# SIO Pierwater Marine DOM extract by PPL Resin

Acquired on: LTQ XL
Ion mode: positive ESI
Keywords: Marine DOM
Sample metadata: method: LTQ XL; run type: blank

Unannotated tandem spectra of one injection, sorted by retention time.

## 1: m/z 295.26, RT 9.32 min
263.1699 [1000]
277.2399 [511]
237.2107 [485]
235.1003 [329]
207.1547 [238]
221.2470 [137]
259.1454 [134]
249.1005 [119]
193.1892 [85]
251.1806 [63]
278.1499 [61]
264.0634 [58]
265.1696 [57]
233.1548 [52]
223.2069 [43]
267.2538 [43]

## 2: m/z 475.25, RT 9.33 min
457.2986 [1000]
443.2784 [936]
431.3524 [388]
362.2410 [322]
347.3567 [224]
458.4944 [166]
413.2940 [163]
439.3221 [121]
387.2905 [119]
401.2873 [115]
416.9194 [112]
399.2858 [103]
432.5066 [85]
429.3225 [83]
249.2212 [80]
437.2500 [73]
425.4149 [72]
373.3430 [67]

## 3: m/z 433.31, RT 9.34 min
389.1458 [1000]
401.2542 [795]
374.8635 [594]
415.2186 [496]
305.2372 [242]
402.3202 [156]
345.1828 [156]
397.3200 [139]
388.4300 [137]
373.2921 [131]
371.3868 [116]
359.2986 [110]
357.2018 [85]
331.2180 [70]
307.2224 [69]
416.1853 [68]
333.3540 [66]
387.3294 [65]

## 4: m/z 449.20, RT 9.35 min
236.9714 [1000]
234.9728 [924]
417.2690 [834]
431.3287 [646]
405.1769 [608]
321.3305 [270]
389.2293 [268]
375.2343 [174]
390.9931 [146]
411.2794 [146]
413.3032 [134]
373.1673 [134]
430.7069 [119]
361.2892 [112]
387.2716 [91]
419.3516 [84]
385.2229 [77]
319.0015 [72]

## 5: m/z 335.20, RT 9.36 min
303.1625 [1000]
291.0471 [710]
276.9473 [572]
317.1475 [205]
299.2169 [169]
207.1324 [167]
275.2225 [116]
261.3051 [71]
273.2226 [64]
305.2814 [50]

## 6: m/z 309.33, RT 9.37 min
277.1809 [1000]
265.0471 [169]
291.2406 [156]
251.2335 [139]
249.3059 [129]
235.2080 [67]
245.2995 [58]
273.2039 [55]
207.2488 [52]
221.2179 [45]
278.1605 [40]

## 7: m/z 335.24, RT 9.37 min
303.2609 [1000]
291.0647 [964]
277.0402 [709]
317.2714 [347]
275.3239 [218]
207.1292 [197]
299.2021 [100]
305.2257 [90]
289.1641 [84]
261.2281 [67]
318.3336 [60]
273.0569 [52]
247.2030 [51]

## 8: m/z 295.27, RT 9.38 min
263.2026 [1000]
277.1761 [539]
237.1222 [521]
235.1570 [458]
207.0913 [237]
251.1396 [197]
278.1389 [160]
264.3242 [111]
221.1465 [104]
219.1049 [90]
267.1301 [90]
259.2107 [87]
236.1695 [79]
238.2616 [79]
179.1823 [72]
233.2539 [68]
265.2863 [64]
223.1474 [59]

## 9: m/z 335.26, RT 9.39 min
303.2326 [1000]
290.9689 [748]
276.9684 [563]
317.2890 [214]
299.2360 [209]
275.2037 [154]
207.1839 [125]
261.0576 [104]
262.2750 [47]
304.2440 [45]
221.2099 [45]
292.1893 [43]
233.1369 [41]
253.0958 [40]

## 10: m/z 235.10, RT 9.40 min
203.1034 [1000]
217.1294 [514]
191.0961 [479]
81.0525 [461]
193.2286 [276]
86.0740 [209]
175.0626 [192]
177.0217 [154]
179.0417 [138]
192.1733 [114]
170.2202 [92]
163.1765 [84]
148.9505 [79]
125.1106 [79]
164.9597 [74]
188.0367 [52]
220.2224 [48]
161.0144 [41]

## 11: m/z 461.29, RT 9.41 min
429.2985 [1000]
443.2627 [941]
417.2939 [417]
333.2729 [399]
425.3484 [292]
399.3085 [222]
401.2621 [193]
431.1479 [151]
385.3128 [137]
430.2907 [126]
418.3829 [124]
373.3119 [118]
387.3316 [113]
403.3658 [104]
389.2925 [99]
444.2262 [87]
452.1585 [79]
444.9739 [77]

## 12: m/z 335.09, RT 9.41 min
303.1916 [1000]
290.9697 [951]
277.0208 [504]
317.2590 [343]
207.1768 [175]
299.1125 [151]
275.2388 [103]
261.2122 [97]
305.3351 [70]
279.2809 [58]
247.0643 [52]
307.2547 [49]
289.1509 [49]
263.1175 [45]

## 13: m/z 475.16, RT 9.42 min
457.3834 [1000]
443.3565 [592]
431.3588 [382]
347.1889 [344]
442.7480 [269]
362.4270 [236]
415.2812 [127]
439.3449 [103]
456.7352 [95]
401.3248 [89]
413.3958 [89]
417.3341 [87]
447.3551 [87]
399.1435 [86]
430.7458 [72]
429.4188 [69]
432.1030 [68]
458.3190 [67]

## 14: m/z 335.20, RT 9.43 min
303.1563 [1000]
290.9504 [972]
276.9807 [707]
207.0356 [253]
317.1642 [251]
299.1039 [118]
275.0616 [117]
259.1790 [116]
247.2798 [113]
263.2150 [51]
233.1048 [51]
292.1361 [51]
279.2007 [48]
318.2327 [40]

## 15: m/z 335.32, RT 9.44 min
290.9702 [1000]
303.1999 [859]
277.0159 [593]
317.2468 [402]
275.0996 [161]
299.2551 [149]
207.1925 [104]
261.0986 [97]
247.2361 [73]
305.2314 [70]
273.1696 [60]
318.1722 [54]
304.2275 [48]

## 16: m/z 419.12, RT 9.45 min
387.1997 [1000]
375.2254 [688]
401.3934 [668]
291.3251 [191]
359.2781 [167]
345.3550 [146]
383.2907 [133]
389.2932 [102]
361.0618 [101]
402.3578 [85]
357.1884 [82]
369.2623 [76]
331.3588 [65]
400.3340 [65]
304.3017 [59]
355.1375 [59]
333.2801 [53]
287.1987 [52]

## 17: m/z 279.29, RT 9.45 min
247.1660 [1000]
261.2112 [895]
220.9233 [529]
235.0997 [463]
219.1571 [386]
241.1769 [227]
175.2248 [207]
166.8256 [177]
206.8706 [132]
151.1896 [130]
191.0580 [121]
189.0546 [112]
193.1736 [101]
215.0747 [100]
149.1278 [98]
249.2657 [77]
111.1029 [73]
251.2668 [72]

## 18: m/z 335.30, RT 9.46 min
291.0705 [1000]
303.2667 [962]
276.9939 [605]
317.2857 [300]
207.1359 [161]
299.1943 [143]
275.1909 [140]
261.1458 [118]
247.2498 [107]
304.1600 [76]
297.2865 [72]
300.2733 [66]
305.1752 [48]
259.1851 [46]
289.1877 [45]
221.0782 [44]

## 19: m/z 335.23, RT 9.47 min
303.2470 [1000]
291.0289 [905]
277.0215 [586]
317.2925 [266]
275.2133 [229]
207.1582 [212]
299.0885 [183]
247.1079 [100]
318.3233 [92]
261.1941 [68]
263.1613 [51]
273.2722 [50]
253.0834 [47]
259.1068 [40]

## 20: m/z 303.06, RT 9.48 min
271.1992 [1000]
258.9062 [261]
234.9773 [252]
267.2436 [174]
285.2629 [145]
294.8239 [139]
265.1430 [101]
275.2589 [98]
245.1508 [97]
243.1445 [78]
215.0775 [62]

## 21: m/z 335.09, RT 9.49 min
303.2627 [1000]
291.0226 [846]
277.0870 [537]
317.0643 [333]
207.1912 [239]
299.2245 [186]
261.2424 [93]
275.2107 [79]
247.1190 [71]
233.2344 [71]
304.6961 [64]
219.2469 [46]
209.2112 [41]

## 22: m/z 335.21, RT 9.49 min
291.0846 [1000]
303.2681 [997]
276.9474 [578]
317.1686 [337]
207.1293 [262]
275.2222 [195]
299.2295 [163]
247.2209 [114]
276.2742 [95]
259.1515 [68]
231.1838 [67]
307.1642 [59]
279.2194 [57]
305.1974 [49]
235.0740 [47]
233.1378 [47]

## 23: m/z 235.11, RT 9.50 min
203.0979 [1000]
217.0785 [953]
80.9624 [895]
190.9639 [639]
161.1681 [430]
175.1241 [415]
190.2235 [368]
177.1722 [342]
150.1412 [291]
189.1029 [282]
199.1284 [248]
148.8699 [227]
219.8702 [199]
218.8888 [195]
122.0517 [163]
179.1492 [140]
164.9988 [125]
193.2097 [93]

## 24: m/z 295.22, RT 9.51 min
263.1402 [1000]
277.1485 [521]
237.1511 [487]
235.1334 [425]
207.0861 [222]
251.1086 [221]
259.2087 [151]
221.2160 [136]
245.0727 [112]
233.1566 [91]
267.3093 [62]
178.9789 [54]
205.1400 [41]

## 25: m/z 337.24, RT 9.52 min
305.1630 [1000]
277.2119 [473]
319.2009 [428]
293.1097 [387]
278.9425 [250]
301.1793 [217]
249.0778 [159]
209.1122 [126]
307.1263 [98]
263.1601 [87]
291.2215 [80]
237.0404 [75]
223.1268 [73]
306.1596 [71]
265.2997 [61]
275.1091 [59]
309.3068 [50]
268.7983 [48]

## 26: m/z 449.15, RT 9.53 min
235.0089 [1000]
417.2445 [941]
236.9283 [914]
431.3508 [532]
405.2484 [438]
321.2309 [343]
389.3019 [202]
387.2849 [132]
416.1872 [118]
375.3727 [115]
411.3852 [112]
413.2564 [105]
372.9793 [92]
361.2919 [87]
391.2905 [87]
430.3400 [79]
347.3589 [72]
317.1946 [63]

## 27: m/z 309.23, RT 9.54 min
277.2274 [1000]
291.2054 [228]
265.2166 [202]
249.2137 [136]
251.2684 [74]
245.1890 [69]
235.0197 [61]
273.1257 [57]

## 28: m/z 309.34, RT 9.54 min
277.2177 [1000]
265.2347 [170]
249.2145 [167]
291.3123 [117]
251.2070 [81]
235.2416 [57]
245.1755 [57]
273.0568 [54]

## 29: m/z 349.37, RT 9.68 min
221.1000 [1000]
317.1943 [970]
331.1494 [872]
318.2827 [340]
305.3227 [329]
135.0953 [319]
273.2025 [303]
291.1318 [224]
289.1702 [200]
332.2366 [151]
313.1985 [144]
319.3298 [130]
261.2969 [123]
311.2934 [101]
303.2689 [98]
287.1755 [84]
275.2475 [78]
217.0304 [72]

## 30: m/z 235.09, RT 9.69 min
203.1089 [1000]
217.1755 [562]
86.0265 [400]
80.8930 [351]
191.1830 [302]
175.1810 [230]
176.9889 [186]
99.0720 [160]
187.1527 [136]
148.1458 [102]
196.9478 [92]
111.0318 [82]
139.0948 [63]
95.0923 [63]
150.0155 [62]
167.1408 [55]
147.1268 [50]
121.0218 [50]
